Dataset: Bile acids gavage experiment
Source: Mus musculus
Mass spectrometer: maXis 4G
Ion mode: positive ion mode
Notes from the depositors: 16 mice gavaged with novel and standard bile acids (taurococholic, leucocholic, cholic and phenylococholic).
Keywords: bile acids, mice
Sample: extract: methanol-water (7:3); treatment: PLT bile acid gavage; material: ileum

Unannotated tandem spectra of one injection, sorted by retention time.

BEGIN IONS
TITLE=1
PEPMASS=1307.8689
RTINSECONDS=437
1069.7139 3
1053.6506 2
1049.7562 2
1048.7388 6
1047.7280 15
1027.6514 2
599.3109 2
550.3813 3
547.3510 7
546.3513 14
529.5121 2
526.3920 4
525.3724 35
524.3685 100
END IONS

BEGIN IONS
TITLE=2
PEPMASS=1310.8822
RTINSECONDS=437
1071.7137 2
1049.7625 4
1049.6636 4
1048.7535 3
1047.7278 10
1047.6586 2
547.3626 4
546.3467 11
526.3768 6
526.3134 2
525.3754 26
524.3699 100
496.3497 1
104.1128 3
END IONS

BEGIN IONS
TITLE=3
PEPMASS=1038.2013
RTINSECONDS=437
548.3118 4
547.3579 13
546.3513 69
526.3782 13
526.3101 10
525.3708 41
524.3690 100
510.3441 4
509.3370 11
508.3380 16
504.3174 6
483.3159 4
482.3296 3
184.0714 5
END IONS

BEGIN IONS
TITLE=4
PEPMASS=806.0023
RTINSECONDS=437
548.3615 2
547.3563 17
546.3498 69
526.3720 6
525.3717 28
524.3690 100
508.3341 2
506.3522 2
487.2719 5
482.3247 4
341.3019 4
184.0770 8
105.1142 3
104.1113 37
END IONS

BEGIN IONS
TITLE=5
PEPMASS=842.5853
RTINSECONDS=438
549.3070 1
548.3555 3
548.2946 2
547.3530 25
546.3508 100
544.3470 1
525.3677 1
524.3731 3
488.2863 5
487.2788 26
184.0748 3
104.1118 20
86.1006 1
END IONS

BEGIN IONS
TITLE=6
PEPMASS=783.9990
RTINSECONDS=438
781.5016 8
547.3570 10
546.3488 27
525.3755 36
524.3684 100
490.3306 4
487.2719 5
483.3272 5
482.3241 11
341.3040 14
184.0729 35
105.1152 4
104.1104 21
101.1075 4
END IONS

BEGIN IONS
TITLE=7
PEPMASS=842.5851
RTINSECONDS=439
548.3538 3
548.3009 3
547.3539 28
546.3508 100
524.3552 3
508.2963 1
490.3134 2
488.2819 6
487.2788 26
184.0779 3
146.9846 1
105.1160 1
104.1110 20
86.1031 2
END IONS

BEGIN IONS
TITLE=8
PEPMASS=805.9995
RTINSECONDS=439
547.3599 8
547.3127 4
546.3489 33
526.3880 4
526.3068 3
525.3680 18
524.3680 100
504.2917 7
487.2681 4
482.3131 5
375.2369 4
341.3053 8
184.0707 11
104.1105 26
END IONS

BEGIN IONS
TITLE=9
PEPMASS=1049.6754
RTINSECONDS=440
1047.7373 6
546.3538 3
527.3151 8
526.3745 6
526.3120 40
525.3719 31
524.3693 100
508.3008 8
421.2691 6
342.3076 3
341.3042 13
184.0738 4
106.0545 3
104.1112 3
END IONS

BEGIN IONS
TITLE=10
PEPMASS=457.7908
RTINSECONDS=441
439.2097 20
359.2455 43
341.2348 21
335.2560 23
335.1870 100
318.1771 24
317.1806 66
261.2178 62
246.9885 41
240.0982 66
228.9759 31
190.9648 26
184.0746 54
104.1103 64
END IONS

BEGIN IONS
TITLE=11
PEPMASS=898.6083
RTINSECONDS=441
564.2560 2
549.2926 5
548.3487 5
548.2919 22
547.3530 29
546.3494 100
546.2747 2
526.3138 2
524.3694 4
488.2780 4
487.2787 17
461.2577 2
341.3065 3
104.1112 15
END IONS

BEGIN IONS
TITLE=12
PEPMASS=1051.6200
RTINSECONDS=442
572.3634 5
550.3842 4
527.3146 15
526.3710 7
526.3123 56
525.3716 28
524.3694 100
508.2987 14
421.2667 9
342.3082 6
341.3018 23
184.0749 7
106.0538 5
104.1114 7
END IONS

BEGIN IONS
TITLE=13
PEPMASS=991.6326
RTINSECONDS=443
546.3417 3
527.3095 3
526.3755 8
526.3148 9
525.3727 25
524.3670 81
468.3400 4
467.3282 22
466.3264 100
448.3176 5
421.2632 3
341.3027 10
184.0744 3
104.1108 4
END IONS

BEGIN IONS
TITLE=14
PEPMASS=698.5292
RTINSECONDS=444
376.2542 5
375.2492 21
372.2433 2
348.2759 2
347.2730 23
346.2703 100
END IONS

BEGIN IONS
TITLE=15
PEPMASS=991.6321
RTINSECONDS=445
565.2617 27
564.2582 59
526.3110 22
525.3708 30
524.3690 92
477.2251 12
468.3370 13
467.3307 23
466.3248 100
354.2706 21
353.2678 75
341.3012 21
262.2232 16
261.2218 54
END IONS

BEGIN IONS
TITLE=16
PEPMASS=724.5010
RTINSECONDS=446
548.8737 2
548.3718 2
376.2524 12
375.2488 100
373.2448 4
372.7431 15
372.2411 33
END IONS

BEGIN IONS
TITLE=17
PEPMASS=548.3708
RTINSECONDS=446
546.3508 11
532.3727 10
488.2810 8
487.2778 27
461.2615 18
373.2421 12
372.7420 41
372.2419 85
335.1883 21
317.1772 15
261.2206 8
196.1127 34
184.0745 100
104.1114 43
END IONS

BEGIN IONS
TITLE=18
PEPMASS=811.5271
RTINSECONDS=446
565.2662 28
564.2579 68
477.2270 14
459.2700 15
458.7653 28
458.2945 24
457.7930 37
375.2450 11
354.2726 17
353.2678 100
335.2581 12
262.2225 11
261.2224 44
184.0762 30
END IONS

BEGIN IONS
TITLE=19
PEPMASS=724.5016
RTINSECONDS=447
376.2525 13
375.2480 100
373.2456 2
372.7416 5
372.2408 11
END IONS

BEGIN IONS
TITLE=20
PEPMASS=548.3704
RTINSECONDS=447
546.3536 28
532.3740 9
488.2822 16
487.2775 52
462.2648 12
461.2599 32
443.2516 10
372.7443 14
372.2377 19
341.3020 19
208.0003 15
184.0741 100
146.9841 9
104.1108 50
END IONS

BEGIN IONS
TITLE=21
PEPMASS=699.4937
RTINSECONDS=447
399.2411 1
376.2551 5
375.2472 29
373.2407 2
372.7423 10
372.2392 19
348.2776 3
348.2201 2
347.7326 3
347.2717 24
347.2367 5
346.2697 100
345.2387 2
184.0744 5
END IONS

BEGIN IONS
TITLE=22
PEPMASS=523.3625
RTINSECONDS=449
507.3615 2
506.3568 9
421.2696 7
354.2988 6
342.3063 6
341.3033 64
267.2677 3
258.1102 3
185.0771 5
184.0744 100
173.0224 3
155.0129 8
105.1154 2
104.1113 25
END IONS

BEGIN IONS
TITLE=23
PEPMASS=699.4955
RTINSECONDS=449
377.2566 2
376.2521 7
375.2475 29
372.7429 6
372.2400 7
349.2321 2
348.2833 2
348.2281 1
347.7420 1
347.2745 18
347.2182 4
346.2702 100
345.2346 5
184.0738 7
END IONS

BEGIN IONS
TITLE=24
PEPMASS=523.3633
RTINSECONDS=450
507.3629 2
506.3594 9
421.2700 6
354.2974 6
342.3083 5
341.3037 71
267.2659 3
258.1108 4
185.0781 5
184.0749 100
173.0219 3
155.0134 8
106.0525 2
104.1112 25
END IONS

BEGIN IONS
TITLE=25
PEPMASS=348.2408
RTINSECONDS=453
346.2764 16
329.1981 79
311.2583 19
311.1894 100
293.1794 20
237.2255 21
223.0488 74
219.2119 32
167.0244 25
149.1356 14
149.0154 14
135.1209 26
121.1062 21
95.0919 16
END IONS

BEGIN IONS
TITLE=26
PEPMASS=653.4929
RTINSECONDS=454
576.4014 3
353.2672 3
352.2540 13
351.2490 79
326.2386 17
325.2328 100
322.2479 4
321.2449 4
307.6678 4
301.1395 5
251.1280 3
235.1350 3
214.1461 4
184.0798 3
END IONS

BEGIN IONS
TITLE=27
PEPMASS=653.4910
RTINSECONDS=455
352.2560 21
351.2484 100
351.1662 3
335.1820 2
326.2374 6
325.2324 49
323.2512 4
323.1414 3
322.2438 3
321.2417 7
311.2604 2
299.1445 3
135.1225 3
104.1117 2
END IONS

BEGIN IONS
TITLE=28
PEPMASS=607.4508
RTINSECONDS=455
607.4529 100
477.2201 2
466.1851 1
341.3043 2
339.2420 2
338.2393 6
337.2337 50
337.1837 2
311.1861 3
294.2154 2
293.2106 4
277.2193 2
165.0832 1
104.1142 1
END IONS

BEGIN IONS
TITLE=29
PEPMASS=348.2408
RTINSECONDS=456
329.1986 67
312.2624 16
311.2559 51
311.1874 93
293.1785 30
238.2245 19
237.2216 100
223.0488 36
219.2128 45
149.1350 23
149.0133 24
135.1193 46
131.0042 19
121.1025 25
END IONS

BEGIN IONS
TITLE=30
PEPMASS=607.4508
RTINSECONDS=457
607.4523 100
506.3557 4
477.2326 2
465.1843 2
341.3060 6
341.2350 2
338.2391 8
337.2352 50
311.2529 3
293.2099 3
240.1000 3
184.0654 2
176.9659 3
104.1112 3
END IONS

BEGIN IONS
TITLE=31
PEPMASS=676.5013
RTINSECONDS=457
512.8732 2
512.3713 3
352.2518 13
351.2490 100
349.2412 4
348.7432 11
348.2412 27
END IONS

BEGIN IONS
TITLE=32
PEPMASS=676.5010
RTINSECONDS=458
513.3733 1
512.8725 3
512.3713 5
352.2526 20
351.2495 100
349.2427 4
348.7430 16
348.2412 39
END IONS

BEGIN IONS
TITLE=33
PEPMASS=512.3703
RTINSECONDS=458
385.2253 8
367.2142 9
349.7466 3
349.2434 11
348.7429 42
348.2411 100
341.3050 5
329.2000 9
311.2576 6
311.1877 14
237.2209 3
230.1352 26
223.0500 3
193.1165 3
END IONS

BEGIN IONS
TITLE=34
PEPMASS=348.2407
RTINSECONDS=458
329.1990 51
311.2569 52
311.1879 81
238.2249 17
237.2206 100
223.0479 16
220.2149 14
219.2107 72
149.1347 29
149.0155 15
135.1198 59
121.1043 42
109.1058 15
107.0890 17
END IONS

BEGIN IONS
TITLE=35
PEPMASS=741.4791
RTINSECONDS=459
603.4310 9
414.2681 7
414.2229 17
413.2587 31
413.2182 87
385.2245 14
368.2151 25
367.2131 100
330.2026 14
329.1977 49
312.1912 11
311.1879 87
294.1826 5
293.1802 11
END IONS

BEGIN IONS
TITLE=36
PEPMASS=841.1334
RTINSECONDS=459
514.3709 4
513.8769 5
513.3733 14
513.1496 3
512.8748 33
512.3701 70
510.2896 3
368.7575 2
349.7425 2
349.2446 6
348.7424 35
348.2415 100
244.1275 3
184.0689 2
END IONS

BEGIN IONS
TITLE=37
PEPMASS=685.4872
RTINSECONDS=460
387.1807 9
385.1864 25
383.1868 17
360.2476 10
355.2563 8
354.2593 26
353.2549 100
352.2494 84
351.2484 63
329.2661 12
312.2561 8
311.2543 11
238.2195 10
237.2225 34
END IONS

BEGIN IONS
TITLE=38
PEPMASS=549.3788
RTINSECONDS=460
547.3572 20
546.3533 34
487.2777 53
462.2654 35
461.2616 100
443.2516 25
385.7463 19
385.2473 69
341.2972 22
221.1202 49
207.9995 51
184.0754 49
177.0550 21
104.1111 54
END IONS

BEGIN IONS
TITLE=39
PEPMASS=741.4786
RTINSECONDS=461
425.2612 12
414.2608 14
414.2258 25
413.2618 25
413.2187 64
386.2292 14
385.2257 10
368.2151 27
367.2144 91
330.2023 10
329.1990 55
312.1934 19
311.1870 100
293.1788 13
END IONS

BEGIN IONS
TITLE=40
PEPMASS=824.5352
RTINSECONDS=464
426.2691 17
425.2652 100
423.2603 2
422.7593 7
422.2581 12
END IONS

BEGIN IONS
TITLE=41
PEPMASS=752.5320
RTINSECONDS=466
575.3912 3
402.2695 16
401.2646 100
399.2591 11
398.7590 27
398.2567 54
397.2415 7
377.2665 12
374.7573 4
374.2567 10
337.2733 4
263.2356 4
221.1213 3
135.0133 4
END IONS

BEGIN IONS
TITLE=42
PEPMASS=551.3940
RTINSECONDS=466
393.2301 12
375.7648 5
375.2598 9
374.7588 49
374.2578 100
338.2043 9
337.2766 5
337.2023 19
263.2354 13
243.1431 23
206.1270 8
197.1205 19
184.0750 11
131.0054 6
END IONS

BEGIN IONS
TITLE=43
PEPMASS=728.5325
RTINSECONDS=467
551.3940 1
401.2650 1
378.2684 13
377.2646 100
375.2583 3
374.7588 9
374.2572 18
END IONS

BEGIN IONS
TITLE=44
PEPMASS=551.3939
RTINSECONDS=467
548.2933 15
393.2280 21
375.7628 9
375.2565 17
374.7573 53
374.2557 100
337.1997 43
264.2398 15
243.1411 30
206.1294 10
197.1191 24
184.0720 25
167.0252 21
104.1104 11
END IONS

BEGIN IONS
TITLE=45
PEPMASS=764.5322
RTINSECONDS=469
410.7577 5
410.2576 8
409.2708 16
399.2543 13
398.7581 65
398.2561 100
395.2410 6
387.2622 9
386.7586 27
386.2578 39
337.2739 8
187.0391 7
184.0764 13
169.0260 15
END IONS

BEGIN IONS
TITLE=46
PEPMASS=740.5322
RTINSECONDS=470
563.8990 8
563.3953 10
413.1955 3
411.1982 5
387.2581 16
386.7572 51
386.2568 100
384.2442 3
383.2441 4
375.2571 6
374.7580 19
374.2559 38
337.2719 3
263.2353 10
END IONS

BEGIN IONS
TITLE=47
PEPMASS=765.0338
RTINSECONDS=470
411.2836 9
410.2660 19
409.2706 57
338.2782 6
337.2753 13
299.2926 6
297.2825 11
239.2353 5
221.2250 10
188.0421 6
187.0373 38
184.0754 12
169.0271 100
113.0018 9
END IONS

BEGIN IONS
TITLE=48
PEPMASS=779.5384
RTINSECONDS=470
427.2766 12
426.2670 18
425.2627 100
407.2573 7
402.2656 11
401.2659 25
377.2694 11
337.2703 8
314.2820 6
313.2713 20
263.2323 6
184.0757 6
182.0850 7
169.0297 32
END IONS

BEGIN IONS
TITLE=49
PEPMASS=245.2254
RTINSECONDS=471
175.1466 11
162.1363 16
147.1182 16
133.1031 32
131.0892 16
121.1033 19
119.0884 32
117.0722 15
108.0904 13
105.0751 100
95.0894 23
93.0761 41
91.0596 49
79.0625 17
END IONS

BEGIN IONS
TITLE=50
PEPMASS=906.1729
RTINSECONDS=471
553.8949 2
553.3958 4
552.9006 7
552.3975 26
551.8961 66
551.3948 96
394.7687 1
376.2559 3
375.7601 3
375.2596 13
374.7584 45
374.2567 100
END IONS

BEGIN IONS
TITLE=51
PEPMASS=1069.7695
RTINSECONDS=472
1069.7583 68
808.5404 33
807.5403 49
790.5357 25
789.5248 28
735.5027 21
734.5154 47
733.5052 72
545.3030 23
527.3049 28
337.2731 76
264.2406 25
263.2366 100
245.2243 29
END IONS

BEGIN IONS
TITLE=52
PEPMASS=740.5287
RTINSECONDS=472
414.1824 11
413.1914 13
412.2017 15
411.2035 33
409.1962 13
355.2821 10
337.2717 16
313.1037 11
264.2375 30
263.2332 100
245.2294 16
163.1528 11
137.1318 11
95.0895 12
END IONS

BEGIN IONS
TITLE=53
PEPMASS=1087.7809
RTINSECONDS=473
736.5057 3
735.5074 18
734.5070 46
733.5057 100
471.2753 5
415.2502 3
398.2406 3
397.2404 5
377.2646 3
337.2729 6
264.2379 3
263.2354 23
261.2209 5
245.2277 8
END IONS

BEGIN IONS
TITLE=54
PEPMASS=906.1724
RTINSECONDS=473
553.8984 2
553.3984 3
552.8998 7
552.3988 25
551.8978 69
551.3964 100
394.7711 2
376.2554 3
375.7614 3
375.2605 12
374.7593 46
374.2573 100
END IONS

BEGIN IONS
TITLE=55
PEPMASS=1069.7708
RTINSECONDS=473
1069.7770 63
808.5404 32
807.5472 39
790.5398 25
789.5301 40
735.5144 19
734.5026 55
733.5046 47
527.3063 35
359.1522 25
338.2737 27
337.2715 100
263.2339 41
245.2241 27
END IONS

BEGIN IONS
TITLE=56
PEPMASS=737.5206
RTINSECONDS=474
735.5066 7
734.5100 10
412.2014 5
411.2014 13
409.1996 9
386.2542 5
383.2422 6
380.2723 22
379.2707 82
378.2672 100
377.2633 55
337.2718 7
263.2370 17
245.2257 9
END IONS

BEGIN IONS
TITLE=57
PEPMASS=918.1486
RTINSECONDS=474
563.8940 37
563.3851 60
561.3815 34
413.1962 31
411.1988 67
386.2585 51
384.7419 35
384.2393 56
383.7457 65
383.2441 54
374.2577 56
337.2725 31
263.2360 100
245.2254 42
END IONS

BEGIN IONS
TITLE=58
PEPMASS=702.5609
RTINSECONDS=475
378.2697 13
377.2646 59
374.7529 1
351.2489 5
350.2894 6
349.2875 31
348.2856 100
348.1952 2
347.1933 16
346.2748 2
214.1432 1
185.0778 5
184.0741 80
125.0021 2
END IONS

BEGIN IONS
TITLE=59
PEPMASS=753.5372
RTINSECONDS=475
734.5130 5
733.5083 11
427.2785 6
402.2686 19
401.2640 100
400.2727 6
399.7652 14
399.2658 25
398.2531 4
378.2632 4
377.2654 32
374.7596 4
374.2585 9
263.2362 6
END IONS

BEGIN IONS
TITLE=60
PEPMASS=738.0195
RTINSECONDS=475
413.1977 14
411.2006 34
409.1982 12
386.2574 11
381.2782 12
380.2719 49
379.2730 100
378.2681 77
377.2659 29
337.2742 20
264.2413 10
263.2357 50
245.2280 14
184.0752 16
END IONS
